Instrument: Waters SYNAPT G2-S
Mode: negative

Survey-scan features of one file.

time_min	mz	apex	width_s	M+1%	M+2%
0.87	195.051	1.4e3	5	-	-
0.87	359.047	1.2e3	5	-	-
0.87	158.046	1.1e3	5	-	-
0.87	111.045	1.1e3	4	-	-
0.87	335.093	6.8e2	6	-	-
0.87	207.014	6.6e2	5	-	-
0.87	369.068	3.8e2	8	-	-
0.87	427.048	3.8e2	7	-	-
0.89	327.073	5.6e3	4	16	-
0.89	210.044	5.2e3	8	-	-
0.89	211.001	4.4e3	3	-	-
0.89	174.041	3.3e3	3	-	-
0.89	145.014	2.8e3	4	-	-
0.89	300.073	2.3e3	4	-	-
0.89	476.110	1.6e3	3	-	-
0.89	263.023	1.5e3	3	-	-
0.89	236.023	1.4e3	3	-	-
0.89	111.020	1.4e3	6	-	-
0.89	206.013	1.2e3	10	-	-
0.89	313.114	1.2e3	6	-	-
0.89	367.034	9.8e2	9	-	-
0.89	216.052	9.6e2	7	-	-
0.89	405.114	9.4e2	4	-	-
0.89	220.028	7.7e2	6	-	-
0.89	261.007	7.2e2	3	-	-
0.89	184.957	6.6e2	11	-	-
0.89	305.082	5.3e2	11	-	-
0.89	182.997	4.5e2	6	-	-
0.89	203.067	3.3e2	6	-	-
0.89	171.030	3.3e2	7	-	-
0.89	181.016	3.0e2	8	-	-
0.91	124.040	4.2e3	5	-	-
0.91	329.088	3.8e3	4	-	-
0.91	389.109	3.5e3	3	20	-
0.91	160.061	3.1e3	5	-	-
0.91	113.024	2.8e3	5	-	-
0.91	130.051	2.7e3	5	-	-
0.91	191.002	2.7e3	4	-	-
0.91	141.019	2.4e3	5	-	-
0.91	173.057	2.3e3	5	-	-
0.91	190.072	2.0e3	5	-	-
0.91	218.013	1.9e3	4	-	-
0.91	165.019	1.6e3	8	-	-
0.91	206.049	1.5e3	5	24	-
0.91	284.045	1.4e3	3	-	-
0.91	317.051	9.5e2	5	-	-
0.91	244.029	6.5e2	8	-	-
0.91	184.986	5.8e2	6	-	-
0.91	301.057	5.3e2	5	-	-
0.91	266.034	5.0e2	9	-	-
0.91	274.058	4.8e2	5	-	-
0.91	212.093	4.3e2	5	-	-
0.91	114.055	4.0e2	8	-	-
0.91	137.024	3.4e2	4	-	-
0.92	247.003	5.3e3	4	-	-
0.92	268.050	2.7e3	7	-	-
0.92	133.050	1.6e3	6	-	-
0.92	167.045	1.4e3	5	-	-
0.92	551.166	1.2e3	6	-	-
0.92	373.039	1.1e3	6	-	-
0.92	236.971	9.8e2	5	-	-
0.92	389.015	8.0e2	4	-	-
0.92	307.064	6.2e2	7	-	-
0.95	244.976	2.4e3	6	-	-
0.95	252.019	1.8e3	7	-	-
0.95	108.045	1.6e3	6	-	-
0.95	227.023	1.5e3	6	-	-
0.95	189.005	8.0e2	8	-	-
0.97	387.018	3.7e3	5	-	-
0.97	369.008	3.2e3	5	-	-
0.97	384.981	2.1e3	5	-	-
0.97	325.018	1.6e3	6	-	-
0.97	402.992	1.5e3	6	-	-
0.97	351.099	4.0e2	5	-	-
0.99	245.012	5.2e3	3	-	-
0.99	477.126	4.2e3	4	-	-
0.99	216.099	2.2e3	4	-	-
0.99	206.997	2.0e3	4	-	-
0.99	219.992	1.8e3	3	-	-
0.99	343.029	1.5e3	6	-	-
0.99	338.050	1.2e3	4	-	-
0.99	424.975	7.3e2	4	-	-
0.99	417.950	6.1e2	5	-	-
0.99	325.115	4.5e2	10	-	-
1.00	281.029	4.8e3	5	-	-
1.00	611.045	4.5e3	4	-	-
1.00	321.050	3.8e3	3	-	-
1.00	322.895	2.5e3	9	-	-
1.00	306.920	2.5e3	10	-	-
1.00	419.120	2.3e3	5	30	-
1.00	297.003	1.3e3	4	-	-
1.00	284.938	1.3e3	6	-	-
1.00	168.981	1.3e3	9	-	-
1.00	368.058	9.4e2	7	-	-
1.00	399.937	8.3e2	5	-	-
1.00	521.156	8.0e2	6	-	-
1.00	406.964	6.7e2	4	-	-
1.00	194.991	3.8e2	5	-	-
1.02	418.111	3.3e3	4	-	-
1.02	477.090	3.0e3	5	23	-
1.02	403.100	1.5e3	4	-	-
1.02	145.014	1.5e3	13	-	-
1.02	141.019	1.3e3	8	-	-
1.02	258.064	1.3e3	4	-	-
1.02	214.019	1.1e3	4	-	-
1.02	169.050	1.0e3	6	-	-
1.02	135.030	8.9e2	6	-	-
1.02	361.047	7.0e2	6	-	-
1.02	283.988	5.7e2	6	-	-
1.02	292.051	4.5e2	10	-	-
1.02	689.096	4.2e2	4	-	-
1.02	240.051	4.1e2	14	-	-
1.02	335.061	4.0e2	7	-	-
1.02	839.234	3.0e2	4	-	-
1.02	559.043	2.9e2	20	-	-
1.04	128.035	5.3e3	6	-	-
1.04	233.013	4.4e3	3	-	-
1.04	470.096	4.4e3	3	-	-
1.04	622.176	3.5e3	4	-	-
1.04	170.046	3.1e3	6	-	-
1.04	144.066	2.5e3	6	-	-
1.04	472.151	2.2e3	5	18	-
1.04	315.073	2.1e3	3	-	-
1.04	321.083	1.8e3	6	-	-
1.04	151.040	1.7e3	4	-	-
1.04	195.033	1.6e3	4	-	-
1.04	615.228	1.5e3	5	-	-
1.04	102.056	1.5e3	4	-	-
1.04	177.040	1.1e3	6	-	-
1.04	100.076	6.3e2	14	-	-
1.04	234.009	6.0e2	4	-	-
1.04	499.073	5.9e2	6	-	-
1.04	192.981	4.8e2	16	-	-
1.04	146.045	4.5e2	6	-	-
1.05	100.040	2.5e3	4	-	-
1.05	187.072	1.8e3	8	-	-
1.05	342.120	1.6e3	7	-	-
1.05	324.076	1.3e3	4	-	-
1.05	186.041	1.2e3	4	-	-
1.05	181.012	1.2e3	4	-	-
1.05	133.050	8.3e2	3	-	-
1.05	345.975	6.3e2	5	-	-
1.05	358.028	5.7e2	4	-	-
1.05	109.029	5.3e2	16	-	-
1.05	351.094	4.7e2	7	-	-
1.05	294.063	3.5e2	12	-	-
1.05	291.065	2.9e2	24	-	-
1.07	180.067	3.6e3	6	-	-
1.07	382.137	1.9e3	4	-	-
1.07	231.099	1.7e3	4	-	-
1.07	551.164	1.3e3	3	-	-
1.07	224.059	1.1e3	6	-	-
1.07	279.072	1.0e3	11	-	-
1.07	345.026	8.0e2	3	-	-
1.07	470.133	6.9e2	5	-	-
1.07	190.965	6.5e2	7	-	-
1.07	163.040	4.5e2	11	-	-
1.07	663.135	4.0e2	7	-	-
1.07	141.966	3.7e2	6	-	-
1.09	113.024	4.9e3	8	-	-
1.09	160.061	3.6e3	7	-	-
1.09	201.088	2.4e3	5	-	-
1.09	279.073	1.8e3	7	-	-
1.09	303.084	1.4e3	6	-	-
1.09	228.052	8.6e2	6	-	-
1.09	295.061	8.2e2	8	-	-
1.09	303.067	7.6e2	5	-	-
1.09	221.067	6.3e2	7	-	-
1.09	115.003	5.9e2	15	-	-
1.09	237.007	5.6e2	6	-	-
1.09	439.068	5.0e2	5	-	-
1.11	297.980	4.2e3	4	-	-
1.11	354.084	3.6e3	5	-	-
1.11	234.992	2.3e3	5	-	-
1.11	424.050	2.0e3	6	-	-
1.11	230.067	1.3e3	5	-	-
1.11	131.035	1.3e3	6	-	-
1.11	310.098	1.1e3	4	-	-
1.11	236.058	1.1e3	8	-	-
1.11	396.055	1.0e3	8	-	-
1.11	493.124	8.8e2	6	-	-
1.11	232.029	6.2e2	9	-	-
1.11	395.030	5.8e2	6	-	-
1.11	327.132	5.7e2	10	-	-
1.11	356.098	4.5e2	7	-	-
1.11	309.023	3.1e2	9	-	-
1.13	257.078	3.2e3	5	-	-
1.13	217.976	3.0e3	4	-	-
1.13	173.986	2.5e3	6	-	-
1.13	217.036	2.4e3	6	-	-
1.13	257.028	1.4e3	5	-	-
1.13	188.987	1.4e3	13	-	-
1.13	199.025	1.2e3	5	-	-
1.13	128.071	1.2e3	5	-	-
1.13	155.034	1.1e3	5	-	-
1.13	193.035	1.1e3	8	-	-
1.13	191.056	1.1e3	6	-	-
1.13	103.040	1.1e3	6	-	-
1.13	310.060	9.2e2	7	-	-
1.13	497.114	8.7e2	11	-	-
1.13	314.099	8.3e2	6	-	-
1.13	239.067	7.9e2	6	-	-
1.13	282.063	7.5e2	6	-	-
1.13	372.107	5.6e2	9	-	-
1.13	292.104	5.2e2	8	-	-
1.13	173.045	4.3e2	7	-	-
1.13	280.050	3.8e2	7	-	-
1.13	169.014	3.0e2	6	-	-
1.13	459.119	2.9e2	8	-	-
1.15	142.051	5.3e3	5	8	-
1.15	100.040	2.2e3	5	-	-
1.15	295.103	2.1e3	6	-	-
1.15	272.042	1.6e3	5	-	-
1.15	286.104	1.3e3	6	-	-
1.15	225.051	9.2e2	9	-	-
1.15	287.042	8.4e2	6	-	-
1.15	327.083	8.2e2	9	-	-
1.15	307.094	8.0e2	6	-	-
1.15	203.019	6.5e2	5	-	-
1.15	325.053	6.4e2	7	-	-
1.15	260.078	6.1e2	13	-	-
1.15	353.049	6.0e2	7	-	-
1.15	425.076	5.4e2	7	-	-
1.15	515.124	5.1e2	7	-	-
1.15	196.986	3.8e2	10	-	-
1.15	387.105	3.7e2	7	-	-
1.17	357.087	3.7e3	8	15	-
1.17	130.051	2.8e3	5	-	-
1.17	300.073	1.9e3	9	-	-
1.17	218.050	1.6e3	6	-	-
1.17	134.047	1.6e3	3	-	-
1.17	286.005	1.6e3	8	-	-
1.17	340.986	1.4e3	3	-	-
1.17	162.049	1.4e3	4	-	-
1.17	323.099	1.4e3	5	-	-
1.17	204.088	1.3e3	8	-	-
1.17	262.039	1.3e3	5	-	-
1.17	117.056	9.2e2	3	-	-
1.17	232.083	8.7e2	4	-	-
1.17	305.053	8.2e2	6	-	-
1.17	673.094	6.1e2	8	-	-
1.17	140.071	6.0e2	10	-	-
1.17	174.059	5.2e2	8	-	-
1.17	284.090	3.4e2	7	-	-
1.17	317.028	3.1e2	7	-	-
1.19	346.057	1.6e3	6	-	-
1.19	222.044	1.5e3	4	-	-
1.19	355.068	1.1e3	15	-	-
1.19	183.029	8.3e2	7	-	-
1.19	234.044	8.2e2	4	-	-
1.19	608.185	6.7e2	5	-	-
1.19	211.000	6.2e2	5	-	-
1.19	246.099	4.8e2	10	-	-
1.19	244.084	4.0e2	8	-	-
1.19	476.071	4.0e2	8	-	-
1.19	361.114	3.9e2	5	-	-
1.19	152.035	3.5e2	10	-	-
1.19	465.089	3.2e2	12	-	-
1.19	124.040	3.0e2	8	-	-
1.20	267.109	5.5e3	3	-	-
1.20	222.992	4.1e3	5	-	-
1.20	156.066	1.6e3	4	-	-
1.20	101.024	1.2e3	13	-	-
1.20	304.104	6.4e2	10	-	-
1.20	367.028	5.5e2	4	-	-
1.20	322.895	3.9e2	9	-	-
1.20	204.033	3.3e2	7	-	-
1.20	151.984	3.1e2	7	-	-
1.20	545.099	3.0e2	6	-	-
1.22	418.970	4.8e3	4	-	-
1.22	360.077	4.3e3	4	23	-
1.22	218.067	3.4e3	4	-	-
1.22	162.023	2.3e3	9	14	-
1.22	170.045	2.0e3	4	-	-
1.22	329.052	1.6e3	4	33	-
1.22	227.104	1.3e3	6	-	-
1.22	158.925	1.1e3	10	-	-
1.22	272.079	1.0e3	4	-	-
1.22	252.030	1.0e3	5	-	-
1.22	569.100	8.1e2	5	-	-
1.22	279.018	6.8e2	8	-	-
1.22	126.056	6.4e2	17	-	-
1.22	650.069	4.9e2	7	-	-
1.22	121.029	4.7e2	6	-	-
1.22	261.055	3.0e2	7	-	-
1.24	289.057	4.5e3	4	12	-
1.24	308.081	2.4e3	9	-	-
1.24	165.021	2.1e3	8	-	-
1.24	472.071	1.2e3	4	-	-
1.24	343.916	9.8e2	21	29	-
1.24	551.064	7.9e2	3	-	-
1.24	363.093	5.1e2	7	-	-
1.24	511.123	4.9e2	7	-	-
1.25	148.973	3.9e3	7	-	-
1.25	493.084	3.1e3	4	-	-
1.25	217.989	3.0e3	6	-	-
1.25	226.988	1.2e3	10	-	-
1.25	202.965	1.0e3	9	-	-
1.25	123.008	8.0e2	9	-	-
1.25	149.971	6.6e2	3	-	-
1.25	149.475	6.3e2	5	-	-
1.25	365.048	3.7e2	8	-	-
1.27	320.936	5.5e3	8	11	12
1.27	188.986	5.2e3	5	-	-
1.27	167.035	2.1e3	9	-	-
1.27	139.040	1.9e3	7	-	-
1.27	201.005	1.9e3	6	-	-
1.27	298.954	1.5e3	7	-	-
1.27	184.061	1.3e3	8	-	-
1.27	282.995	1.3e3	5	-	-
1.27	124.016	8.2e2	7	-	-
1.27	365.156	4.9e2	7	-	-
1.27	259.094	3.5e2	7	-	-
1.27	247.004	3.1e2	11	-	-
1.29	336.910	4.2e3	8	12	14
1.29	175.024	3.8e3	5	-	-
1.29	657.098	2.2e3	5	25	-
1.29	117.055	1.5e3	6	-	-
1.29	281.028	1.4e3	6	-	-
1.29	303.029	1.4e3	6	-	-
1.29	254.070	1.3e3	6	-	-
1.29	231.992	1.1e3	10	-	-
1.29	614.246	1.0e3	6	-	-
1.29	471.928	1.0e3	7	-	-
1.29	459.965	8.4e2	7	-	-
1.29	343.067	8.1e2	7	-	-
1.29	369.007	7.5e2	7	-	-
1.29	308.099	5.7e2	7	-	-
1.29	262.001	4.4e2	12	-	-
1.29	258.045	4.1e2	6	-	-
1.29	154.051	3.6e2	5	-	-
1.32	258.992	3.5e3	5	-	-
1.32	202.072	2.7e3	5	-	-
1.32	338.054	2.0e3	4	-	-
1.32	481.071	1.7e3	7	-	-
1.32	254.991	1.0e3	10	-	-
1.32	273.002	9.4e2	10	-	-
1.32	614.240	9.0e2	7	-	-
1.32	313.056	6.7e2	6	-	-
1.32	345.047	6.0e2	16	-	-
1.32	381.050	5.4e2	7	-	-
1.33	383.120	2.7e3	7	17	-
1.33	250.039	2.6e3	5	-	-
1.33	306.065	2.0e3	7	-	-
1.33	317.099	1.8e3	3	-	-
1.33	246.003	1.5e3	12	-	-
1.33	337.079	1.1e3	3	-	-
1.33	130.087	9.4e2	3	-	-
1.33	438.065	8.9e2	7	-	-
1.33	276.108	5.0e2	14	-	-
1.33	215.002	3.3e2	5	-	-
1.33	335.062	3.2e2	7	-	-
1.35	283.069	3.2e3	4	-	-
1.35	147.066	1.5e3	6	-	-
1.35	218.013	8.2e2	3	-	-
1.35	504.099	5.2e2	4	-	-
1.35	129.055	5.1e2	4	-	-
1.35	435.080	4.0e2	4	-	-
1.37	186.077	3.9e3	7	15	-
1.37	141.019	3.3e3	4	-	-
1.37	248.972	1.8e3	7	-	-
1.37	651.100	1.1e3	4	-	-
1.37	200.953	3.0e2	11	-	-
1.39	280.087	3.4e3	4	-	-
1.39	142.087	1.5e3	6	-	-
1.39	169.014	1.3e3	6	-	-
1.39	184.061	1.0e3	5	-	-
1.39	391.082	7.6e2	4	-	-
1.39	110.024	7.6e2	5	-	-
1.39	114.092	6.9e2	6	-	-
1.39	154.014	5.9e2	5	-	-
1.39	619.103	5.3e2	6	-	-
1.40	639.142	2.7e3	3	-	-
1.40	230.012	2.5e3	4	-	-
1.40	155.035	1.7e3	4	-	-
1.40	269.126	1.3e3	4	-	-
1.40	525.056	1.0e3	5	-	-
1.40	206.048	5.3e2	18	-	-
1.40	331.068	4.9e2	11	-	-
1.40	137.024	3.6e2	8	-	-
1.40	305.082	3.4e2	5	-	-
1.42	143.035	4.1e3	4	-	-
1.42	281.089	3.7e3	4	-	-
1.42	144.066	3.4e3	4	-	-
1.42	195.077	2.6e3	7	-	-
1.42	193.035	1.7e3	9	-	-
1.42	178.051	1.5e3	4	-	-
1.42	213.088	1.5e3	5	-	-
1.42	439.020	1.3e3	4	-	-
1.42	341.049	1.3e3	5	-	-
1.42	187.025	9.4e2	4	-	-
1.42	202.018	9.4e2	4	-	-
1.42	249.062	3.7e2	14	-	-
1.44	299.071	3.8e3	4	14	-
1.44	326.052	3.7e3	4	-	-
1.44	535.169	2.7e3	4	-	-
1.44	432.127	1.8e3	3	-	-
1.44	301.104	1.7e3	4	-	-
1.44	367.034	1.6e3	3	-	-
1.44	278.070	1.5e3	7	-	-
